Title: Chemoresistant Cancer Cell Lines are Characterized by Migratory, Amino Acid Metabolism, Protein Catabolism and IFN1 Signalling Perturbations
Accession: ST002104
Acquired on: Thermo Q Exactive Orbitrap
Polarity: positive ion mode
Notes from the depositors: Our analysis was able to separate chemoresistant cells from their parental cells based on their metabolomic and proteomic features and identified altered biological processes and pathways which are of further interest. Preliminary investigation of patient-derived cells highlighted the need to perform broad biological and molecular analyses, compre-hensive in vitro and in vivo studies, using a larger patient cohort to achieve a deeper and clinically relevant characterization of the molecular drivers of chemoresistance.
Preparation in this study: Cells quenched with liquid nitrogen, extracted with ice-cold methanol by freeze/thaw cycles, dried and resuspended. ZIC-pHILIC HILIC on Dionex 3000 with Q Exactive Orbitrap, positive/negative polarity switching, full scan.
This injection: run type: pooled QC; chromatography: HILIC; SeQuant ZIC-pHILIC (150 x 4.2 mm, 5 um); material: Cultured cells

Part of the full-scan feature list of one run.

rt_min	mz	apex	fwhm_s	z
15.66	558.818	3.7e6	5	-
15.66	496.820	3.5e6	5	-
15.66	272.891	3.5e6	6	-
15.66	644.798	3.0e6	5	-
15.66	248.913	2.9e6	7	-
15.66	664.782	2.9e6	5	-
15.66	580.800	2.4e6	5	-
15.66	392.824	2.2e6	6	-
15.66	498.817	2.1e6	5	-
15.66	666.780	2.1e6	5	-
15.66	812.762	2.0e6	5	-
15.66	434.817	2.0e6	6	-
15.66	726.783	1.9e6	5	-
15.66	582.798	1.6e6	5	-
15.66	728.780	1.6e6	4	-
15.66	458.796	1.6e6	5	-
15.66	952.706	1.5e6	4	-
15.66	870.718	1.5e6	5	-
15.66	1038.684	1.4e6	4	-
15.66	868.723	1.3e6	5	-
15.66	436.814	1.3e6	5	-
15.66	120.003	1.3e6	10	-
15.66	333.909	1.1e6	5	-
15.66	250.910	9.0e5	10	-
15.66	602.783	8.7e5	4	-
15.66	478.830	8.5e5	4	-
15.66	128.991	8.4e5	6	-
15.66	788.735	7.6e5	4	-
15.67	376.858	5.1e6	6	-
15.67	584.842	5.0e6	7	-
15.67	416.877	4.1e6	7	-
15.67	460.841	3.9e6	6	-
15.67	502.857	3.5e6	6	-
15.67	356.873	2.9e6	7	-
15.67	334.866	2.7e6	6	-
15.67	670.821	2.5e6	5	-
15.67	810.766	2.5e6	5	-
15.67	400.837	2.4e6	7	-
15.67	440.857	2.1e6	6	-
15.67	748.765	2.1e6	5	-
15.67	894.747	2.0e6	6	-
15.67	586.840	1.9e6	6	-
15.67	978.728	1.9e6	5	-
15.67	334.891	1.8e6	6	-
15.67	418.875	1.8e6	5	-
15.67	692.802	1.7e6	6	-
15.67	378.856	1.7e6	6	-
15.67	1062.714	1.5e6	5	-
15.67	980.727	1.4e6	4	-
15.67	896.742	1.4e6	5	-
15.67	128.942	1.4e6	7	-
15.67	462.839	1.3e6	5	-
15.67	1064.710	1.2e6	5	-
15.67	832.747	1.1e6	5	-
15.67	750.760	1.0e6	4	-
15.67	518.800	1.0e6	5	-
15.67	440.830	9.9e5	8	-
15.67	323.919	9.1e5	6	-
15.67	1086.693	8.7e5	4	-
15.69	668.824	5.3e6	5	-
15.69	606.824	4.8e6	5	-
15.69	690.805	4.5e6	6	-
15.69	836.788	4.0e6	6	-
15.69	752.805	3.5e6	6	-
15.69	774.788	3.2e6	6	-
15.69	209.979	3.2e6	10	-
15.69	920.770	2.8e6	6	-
15.69	1004.753	2.6e6	6	-
15.69	128.943	2.4e6	13	-
15.69	438.833	2.4e6	5	-
15.69	275.951	2.1e6	9	-
15.69	858.770	2.0e6	7	-
15.69	544.827	2.0e6	6	-
15.69	524.839	1.9e6	6	-
15.69	1194.700	1.9e6	6	-
15.69	608.821	1.8e6	5	-
15.69	504.805	1.8e6	6	-
15.69	628.805	1.7e6	7	-
15.69	1026.734	1.6e6	5	-
15.69	482.823	1.6e6	5	-
15.69	1110.717	1.5e6	7	-
15.69	838.785	1.3e6	6	-
15.69	776.788	1.3e6	5	-
15.69	754.802	1.3e6	5	-
15.69	1006.754	1.3e6	5	-
15.69	566.804	1.2e6	6	-
15.69	1090.730	1.0e6	5	-
15.69	283.926	1.0e6	6	-
15.69	389.890	1.0e6	5	-
15.69	712.788	9.2e5	8	-
15.69	513.891	8.9e5	5	-
15.69	650.788	7.8e5	5	-
15.69	506.803	7.6e5	5	-
15.70	1088.735	2.3e6	5	-
15.70	315.942	1.3e6	8	-
15.70	942.751	1.3e6	6	-
15.70	922.766	1.0e6	5	-
15.70	829.789	9.3e5	5	-
15.70	681.855	8.8e5	5	-
15.70	1112.719	8.7e5	8	-
